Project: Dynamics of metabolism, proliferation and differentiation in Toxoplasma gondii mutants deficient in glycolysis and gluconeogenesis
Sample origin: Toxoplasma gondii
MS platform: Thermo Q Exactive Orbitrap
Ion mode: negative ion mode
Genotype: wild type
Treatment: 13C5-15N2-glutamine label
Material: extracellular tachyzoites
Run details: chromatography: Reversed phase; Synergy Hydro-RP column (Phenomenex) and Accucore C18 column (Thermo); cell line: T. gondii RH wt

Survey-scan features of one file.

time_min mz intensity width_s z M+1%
2.99 337.104 4.2e4 29 - -
2.99 328.152 1.8e5 9 1 19
3.00 277.119 1.6e5 9 1 18
3.01 181.837 5.7e4 92 - -
3.01 209.833 1.2e5 89 - -
3.01 294.891 4.3e4 13 - -
3.01 236.929 3.8e4 2 - -
3.01 205.839 3.8e5 90 - -
3.01 372.085 4.9e4 5 - -
3.02 332.147 1.4e5 7 - -
3.02 253.827 9.8e4 394 - -
3.02 343.171 6.0e4 31 - -
3.02 162.019 3.8e4 10 - -
3.03 163.846 6.5e4 43 - -
3.05 472.205 1.3e5 8 - -
3.05 298.141 1.0e5 10 1 18
3.08 227.103 8.2e4 10 - -
3.08 125.023 4.3e4 71 - -
3.10 356.147 1.1e5 8 - -
3.11 373.173 1.2e5 9 1 19
3.13 161.849 6.1e4 50 - -
3.15 401.168 2.5e5 7 1 17
3.15 295.128 7.1e4 35 - -
3.17 128.034 1.5e5 18 - -
3.17 121.028 1.5e5 82 - -
3.17 145.086 1.3e5 346 - -
3.17 165.018 9.4e4 2 - -
3.17 164.034 6.1e4 13 - -
3.18 193.815 2.1e5 82 - -
3.19 228.143 1.2e5 57 - -
3.19 273.109 1.2e5 9 - -
3.19 198.936 4.4e4 46 - -
3.20 109.040 3.9e4 4 - -
3.21 302.136 2.0e5 9 - -
3.23 305.117 7.7e4 22 - -
3.23 346.162 1.5e5 10 1 18
3.25 319.116 8.8e4 9 - -
3.26 198.808 9.9e4 75 - -
3.26 354.090 5.1e4 10 - -
3.26 386.101 3.5e4 7 - -
3.27 219.845 2.2e5 434 - -
3.27 523.205 1.0e5 7 1 27
3.28 221.842 1.5e5 423 - -
3.28 358.162 1.2e5 8 - -
3.31 203.798 4.1e4 8 - -
3.34 164.046 5.8e4 17 - -
3.34 124.039 3.9e4 512 - -
3.35 419.125 5.0e4 9 - -
3.39 357.178 3.7e4 22 - -
3.41 243.081 3.8e4 12 - -
3.42 462.115 4.8e4 29 - -
3.42 209.093 7.4e4 15 - -
3.42 253.083 6.6e4 12 - -
3.43 122.024 1.8e5 36 - -
3.43 132.019 4.7e4 16 - -
3.43 507.210 6.2e4 6 - -
3.45 114.055 3.6e4 7 - -
3.45 287.125 1.3e5 11 - -
3.52 415.184 4.4e4 33 - -
3.53 387.189 5.8e4 17 - -
3.53 247.076 4.7e4 10 - -
3.54 378.134 3.6e4 10 - -
3.54 334.107 3.5e4 7 - -
3.55 138.019 7.1e4 256 - -
3.58 256.822 1.1e5 394 - -
3.58 258.819 1.0e5 159 - -
3.60 405.006 4.2e4 10 - -
3.60 261.813 7.0e4 392 - -
3.61 126.904 1.2e5 1 - -
3.61 441.136 9.4e4 46 - -
3.62 403.049 5.2e4 19 - -
3.63 307.077 2.2e5 10 - -
3.63 363.040 9.8e4 11 1 16
3.63 239.103 6.0e4 13 - -
3.67 134.048 3.6e5 36 - -
3.67 121.028 1.4e5 3 1 10
3.67 126.904 1.3e5 32 - -
3.68 196.811 8.8e4 56 - -
3.70 122.024 1.7e5 4 - -
3.70 337.104 6.2e4 8 - -
3.70 143.070 8.9e4 182 - -
3.75 259.130 1.0e5 24 - -
3.76 433.140 3.9e4 8 - -
3.78 267.848 8.8e4 432 - -
3.78 425.205 3.4e4 9 - -
3.79 343.171 1.1e5 10 - -
3.79 291.102 2.1e5 11 - -
3.80 364.149 5.1e4 8 - -
3.83 146.960 8.1e4 85 - -
3.84 134.035 3.4e4 10 - -
3.84 229.119 1.8e5 46 1 12
3.86 104.024 1.4e5 14 - -
3.86 305.118 1.1e5 9 - -
3.87 144.066 7.2e4 41 - -
3.88 260.816 3.8e4 63 - -
3.95 121.028 1.5e5 21 - -
3.98 131.070 1.6e5 174 1 4
3.99 177.040 3.5e4 32 - -
4.00 128.034 1.5e5 68 - -
4.00 316.151 9.1e4 11 - -
4.00 387.085 1.4e5 12 1 18
4.00 341.079 6.1e4 10 - -
4.00 357.178 5.8e4 11 - -
4.00 322.096 3.7e4 10 - -
4.00 116.927 1.2e5 66 - -
4.00 379.053 4.3e4 10 - -
4.01 377.056 1.3e5 11 - -
4.01 403.049 4.6e4 6 - -
4.01 399.038 4.1e4 11 - -
4.01 118.040 5.7e4 17 - -
4.02 321.093 2.4e5 12 - -
4.03 417.064 3.7e4 7 - -
4.04 419.022 5.1e4 11 - -
4.05 152.059 1.5e5 54 - -
4.05 137.023 1.3e5 15 - -
4.09 122.024 1.6e5 2 - -
4.10 121.028 1.4e5 3 - -
4.18 261.092 6.5e4 15 - -
4.21 489.221 5.7e4 8 1 28
4.26 121.028 1.4e5 16 - -
4.26 106.040 4.7e4 22 - -
4.27 134.048 2.6e5 16 - -
4.27 144.044 1.6e5 38 - -
4.28 126.904 1.3e5 10 - -
4.29 415.184 7.9e4 12 1 24
4.29 330.167 5.3e4 25 - -
4.30 122.024 1.7e5 8 1 8
4.36 271.070 2.3e5 10 1 12
4.36 338.984 4.3e4 7 - -
4.37 203.082 2.9e5 8 1 10
4.37 333.041 5.5e4 9 - -
4.37 261.041 4.7e4 10 - -
4.37 411.127 4.3e4 6 - -
4.37 348.005 4.0e4 9 - -
4.38 349.013 1.1e5 9 1 16
4.39 374.157 7.4e4 11 - -
4.40 415.202 4.0e4 17 - -
4.43 122.024 1.6e5 8 - -
4.44 116.927 1.1e5 14 - -
4.48 122.024 1.7e5 4 - -
4.50 128.034 1.1e5 5 - -
4.51 429.199 5.2e4 10 - -
4.53 134.048 2.0e5 3 - -
4.54 128.034 1.1e5 5 - -
4.55 152.977 5.1e4 24 - -
4.58 462.115 9.2e4 9 1 20
4.58 190.054 5.1e4 21 - -
4.60 286.141 7.4e4 10 - -
4.60 424.167 4.0e4 9 - -
4.61 122.024 1.7e5 12 - -
4.65 134.048 1.9e5 3 - -
4.65 137.023 1.3e5 27 - -
4.66 116.927 1.1e5 10 - -
4.68 116.927 9.5e4 2 - -
4.70 128.034 1.2e5 6 - -
4.74 122.024 1.6e5 1 - -
4.74 128.034 1.2e5 10 - -
4.74 123.945 5.5e4 71 - -
4.75 122.024 1.7e5 8 - -
4.77 233.930 4.7e4 445 - -
4.82 134.048 1.9e5 6 - -
4.83 131.070 1.4e5 8 - -
4.86 134.048 1.9e5 3 - -
4.86 399.189 8.4e4 13 1 23
4.88 134.048 1.9e5 1 - -
4.89 443.211 3.7e4 16 1 38
4.90 126.904 1.2e5 2 - -
4.91 134.048 2.0e5 2 - -
4.94 152.059 1.1e5 3 - -
4.94 132.867 1.2e5 16 - -
4.94 134.048 2.0e5 2 - -
4.96 300.157 2.0e5 11 1 15
4.97 373.173 8.4e4 10 - -
4.99 134.048 1.7e5 2 - -
5.00 131.070 1.5e5 3 - -
5.01 134.048 1.7e5 2 - -
5.03 126.904 1.3e5 10 - -
5.04 146.960 7.5e4 22 - -
5.05 152.059 1.2e5 19 - -
5.05 134.048 1.6e5 2 - -
5.09 122.024 1.8e5 11 - -
5.09 134.048 1.9e5 2 - -
5.11 128.034 1.5e5 15 - -
5.12 134.048 1.5e5 1 - -
5.12 131.070 1.5e5 7 1 10
5.12 455.098 6.0e4 10 - -
5.13 159.065 1.2e5 98 - -
5.14 134.048 2.3e5 4 - -
5.17 374.157 9.0e4 10 1 18
5.17 317.155 3.9e4 15 - -
5.17 116.024 3.5e4 28 - -
5.18 207.050 3.0e5 661 - -
5.18 117.055 1.0e5 68 - -
5.19 132.867 1.3e5 19 - -
5.21 207.931 2.8e5 520 - -
5.22 122.024 1.6e5 8 - -
5.22 131.070 1.3e5 3 - -
5.23 134.048 1.7e5 2 - -
5.23 339.066 4.3e4 17 - -
5.25 146.960 7.2e4 2 - -
5.26 134.048 1.4e5 1 - -
5.29 134.048 1.5e5 1 - -
5.29 152.059 1.1e5 5 - -
5.30 201.076 4.0e4 78 - -
5.31 134.048 1.8e5 3 - -
5.31 344.183 5.7e4 10 - -
5.32 145.050 1.1e5 227 - -
5.33 131.070 1.5e5 13 - -
5.35 382.139 5.5e4 10 - -
5.35 406.162 4.9e4 13 - -
5.36 134.048 1.5e5 2 - -
5.39 134.048 1.4e5 1 - -
5.39 143.070 7.4e4 18 - -
5.40 132.867 1.2e5 8 - -
5.40 134.048 1.5e5 2 - -
5.41 387.189 1.1e5 10 - -
5.43 784.151 9.5e4 44 - -
5.43 137.023 1.2e5 13 - -
5.45 134.048 1.8e5 5 - -
5.47 152.059 1.1e5 41 - -
5.47 143.070 6.7e4 12 - -
5.48 374.139 9.0e4 25 - -
5.49 416.168 5.6e4 10 - -
5.50 302.144 5.6e4 9 - -
5.50 415.166 5.5e4 15 - -
5.51 116.927 1.2e5 53 - -
5.51 288.128 7.8e4 11 - -
5.51 134.048 1.4e5 2 - -
5.52 301.141 3.4e5 14 - -
5.55 167.065 3.5e4 85 - -
5.56 134.048 1.7e5 3 - -
5.56 128.034 1.4e5 51 - -
5.56 396.155 6.0e4 9 - -
5.56 137.023 1.4e5 63 - -
5.56 361.182 1.0e5 11 - -
5.58 774.281 7.5e4 7 1 35
5.61 134.048 1.6e5 4 - -
5.63 116.927 1.1e5 4 - -
5.63 327.176 6.1e4 9 - -
5.64 326.172 3.4e5 13 - -
5.65 316.151 3.3e5 13 1 14
5.67 300.157 3.6e4 17 - -
5.67 134.048 1.6e5 3 - -
5.69 374.157 5.2e4 8 - -
5.69 126.904 1.4e5 22 - -
5.72 358.162 5.6e4 9 - -
5.73 172.040 1.6e5 19 - -
5.73 134.048 1.4e5 2 - -
5.74 388.173 1.2e5 8 - -
5.76 155.873 1.2e5 81 - -
5.76 273.146 7.0e4 9 1 18
5.77 101.023 3.5e4 235 - -
5.80 134.048 1.4e5 4 - -
5.80 117.055 8.9e4 36 - -
5.81 402.134 2.6e5 32 1 21
5.83 122.024 1.7e5 39 - -
5.83 134.048 1.5e5 1 - -
5.86 126.904 1.4e5 9 - -
5.86 134.048 1.5e5 3 - -
5.90 343.199 1.5e5 7 - -
5.91 155.873 1.1e5 8 - -
5.93 327.118 3.8e4 8 - -
5.93 295.107 3.8e4 8 - -
5.93 229.119 5.3e4 9 - -
5.94 134.048 1.4e5 3 - -
5.97 305.024 4.7e4 9 - -
5.97 134.048 1.4e5 2 - -
5.97 152.978 5.5e4 91 - -
5.98 131.070 1.4e5 8 1 9
6.01 122.024 1.5e5 5 - -
6.01 404.150 3.6e4 7 - -
6.02 126.904 1.4e5 24 - -
6.02 358.145 7.7e4 12 - -
6.04 134.048 1.4e5 7 - -
6.04 132.867 1.4e5 39 - -
6.05 265.851 1.3e5 432 - -
6.05 138.012 4.3e4 12 - -
6.12 388.155 7.5e4 27 - -
6.12 255.135 6.9e4 13 1 15
6.12 357.187 4.7e4 21 - -
6.13 122.024 1.6e5 7 - -
6.13 117.055 9.2e4 18 - -
6.13 356.183 2.6e5 41 - -
6.14 628.295 5.1e4 4 2 45
6.16 116.927 1.3e5 33 - -
6.18 122.024 1.6e5 2 - -
6.18 134.048 1.5e5 5 - -
6.20 152.059 9.7e4 66 - -
6.22 134.048 1.3e5 3 - -
6.22 129.055 2.5e5 505 - -
6.22 122.024 1.6e5 9 - -
6.23 165.018 6.5e4 66 - -
6.29 134.048 1.5e5 4 - -
6.30 416.150 7.6e4 19 1 25
6.31 134.048 1.4e5 8 - -
6.33 421.137 6.2e4 6 1 24
6.35 122.024 1.5e5 2 - -
6.35 155.873 1.2e5 43 - -
6.38 319.133 2.6e5 9 1 15
6.38 131.070 1.4e5 10 - -
6.40 117.055 9.2e4 11 - -
6.43 122.024 1.5e5 7 - -
6.43 380.147 1.3e5 9 1 20
6.43 146.960 7.9e4 37 - -
6.43 158.081 1.5e5 25 - -
6.46 134.048 1.3e5 3 - -
6.46 128.034 1.1e5 34 - -
6.49 132.867 1.2e5 22 - -
6.49 134.048 1.2e5 5 - -
6.50 152.978 5.4e4 24 - -
6.50 146.960 7.9e4 15 - -
6.51 116.024 4.0e4 17 - -
6.53 122.024 1.5e5 3 - -
6.53 117.055 9.5e4 9 - -
6.55 358.162 6.7e4 13 1 20
6.57 374.194 3.7e4 7 - -
6.58 122.024 1.6e5 2 - -
6.58 134.048 1.2e5 4 - -
6.59 131.070 1.6e5 5 - -
6.59 300.157 4.3e4 7 - -
6.59 330.167 1.8e5 10 - -
6.63 159.065 1.4e5 88 - -
6.63 134.048 1.3e5 2 - -
6.64 137.023 1.2e5 11 - -
6.65 151.039 5.6e4 356 - -
6.66 122.024 1.5e5 4 - -
6.68 261.124 2.4e5 12 1 18
6.68 132.867 1.3e5 6 - -
6.69 257.151 4.5e4 12 - -
6.70 239.903 5.2e4 450 - -
6.71 126.904 1.4e5 21 - -
6.71 152.978 4.9e4 17 - -
6.71 469.123 4.1e4 7 - -
6.75 215.009 7.2e4 12 - -
6.75 394.162 6.4e4 7 - -
6.77 134.048 1.7e5 32 - -
6.80 122.024 1.5e5 5 - -
6.80 117.055 9.4e4 19 - -
6.82 350.136 9.1e4 9 1 20
6.83 131.070 1.6e5 19 - -
6.84 132.867 1.2e5 7 - -
6.85 443.215 4.7e4 29 1 26
6.87 126.904 1.4e5 11 - -
6.87 132.867 1.3e5 9 - -
6.87 137.023 1.3e5 14 - -
6.88 392.147 4.5e4 7 - -
6.90 146.960 7.8e4 17 - -
6.91 344.183 8.7e4 10 - -
6.93 117.055 8.6e4 6 - -
6.98 372.178 5.7e4 8 - -
6.98 152.978 4.8e4 6 - -
6.99 126.904 1.4e5 14 - -
7.03 137.023 1.3e5 3 - -
7.05 137.023 1.4e5 6 - -
7.06 158.081 1.5e5 22 1 10
7.06 152.977 4.7e4 2 - -
7.07 293.115 1.8e5 9 - -
7.12 390.168 5.4e4 13 1 23
7.12 157.050 1.1e5 826 - -
7.12 122.024 1.6e5 47 - -
7.13 131.070 1.6e5 32 - -
7.16 152.978 5.2e4 77 - -
7.17 132.867 1.4e5 6 - -
7.18 121.028 2.4e5 241 1 9
7.18 134.048 1.3e5 4 - -
7.20 159.065 1.2e5 190 1 11
7.22 413.205 7.7e4 44 1 26
7.22 117.055 9.4e4 14 - -
7.27 321.109 1.7e5 12 1 18
7.28 132.867 1.2e5 1 - -
7.28 128.034 1.4e5 56 - -
7.28 134.048 1.3e5 11 - -
7.29 175.959 4.2e4 497 - -
7.32 126.904 1.4e5 11 - -
7.32 300.135 7.4e4 33 1 18
7.38 146.960 8.1e4 37 - -
7.38 422.157 4.4e4 8 - -
7.40 117.055 8.6e4 18 - -
7.41 132.867 1.4e5 4 - -
7.41 129.018 1.1e5 108 - -
7.47 131.070 1.4e5 4 - -
7.47 353.118 8.0e4 17 - -
7.50 134.048 1.3e5 13 - -
7.51 186.113 1.0e5 9 - -
7.54 289.123 3.1e5 17 1 14
7.56 137.023 1.3e5 55 - -
7.58 131.070 1.4e5 6 - -
7.58 128.034 1.1e5 14 - -
7.62 134.048 1.2e5 2 - -
7.62 131.070 1.4e5 5 - -
7.65 132.867 1.2e5 5 - -
7.67 209.045 1.6e5 15 - -
7.69 122.024 1.5e5 5 - -
7.69 131.070 1.3e5 2 - -
7.69 132.867 1.1e5 2 - -
7.73 131.070 1.3e5 3 - -
7.74 352.131 8.3e4 7 - -
7.78 122.024 1.5e5 6 1 12
7.79 179.034 1.3e5 18 1 12
7.80 285.909 4.4e4 371 - -
